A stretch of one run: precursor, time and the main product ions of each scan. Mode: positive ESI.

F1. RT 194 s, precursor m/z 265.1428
265.1422(100%) 122.0712(33%) 177.0543(26%) 81.0699(20%)
145.1011(20%) 247.1324(20%) 159.1169(18%) 67.0546(18%)
93.0701(17%) 121.1016(17%) 131.0854(17%) 107.0857(17%)
95.0855(16%) 201.1268(16%) 91.0541(16%) 163.1116(15%)
119.0853(15%) 105.0694(14%) 117.0697(14%) 173.0959(13%)
72.0809(13%) 183.1163(13%) 144.0474(13%) 121.0647(13%)
173.1321(12%) 229.1222(12%) 81.0334(12%) 115.0388(12%)
95.0490(12%) 137.0456(11%) 219.1381(11%) 121.0281(11%)
193.1218(11%) 173.0594(11%) 123.0437(11%) 107.0488(10%)

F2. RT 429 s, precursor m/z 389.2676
389.2674(100%) 150.0018(9%) 184.0735(8%) 131.0854(7%)
71.0858(7%) 111.0620(7%) 69.0698(7%) 157.1008(7%)
60.9610(7%) 90.9462(7%) 136.9770(6%)

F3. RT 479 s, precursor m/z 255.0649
255.0649(100%) 212.2369(10%) 69.0701(9%) 57.0703(7%)
199.0740(6%) 83.0857(5%) 99.9827(4%) 60.9244(4%)

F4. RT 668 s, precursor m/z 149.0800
149.0819(100%) 108.0554(6%) 110.0838(4%) 67.0738(3%)

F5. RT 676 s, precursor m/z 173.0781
173.0787(100%) 59.0496(9%) 152.0953(7%) 82.0220(6%)

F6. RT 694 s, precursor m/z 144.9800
121.9661(100%) 62.9294(18%) 103.9555(10%) 144.9819(6%)

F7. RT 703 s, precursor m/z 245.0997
245.0991(100%) 225.1900(7%) 116.9716(6%) 52.9235(6%)

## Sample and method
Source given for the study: C57BL/6N
Acquired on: Q Exactive
Preparation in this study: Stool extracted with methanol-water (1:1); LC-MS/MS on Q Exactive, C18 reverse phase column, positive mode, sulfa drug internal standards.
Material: control food
Latitude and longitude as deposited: 42.06 N, 87.67 W
Extract: methanol-water (1:1)
Method: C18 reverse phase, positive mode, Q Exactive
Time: post stress
Data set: ONR Primary - Stool
Keywords: sleep, GNPS, ONR, Stool, Metabolomics
MassIVE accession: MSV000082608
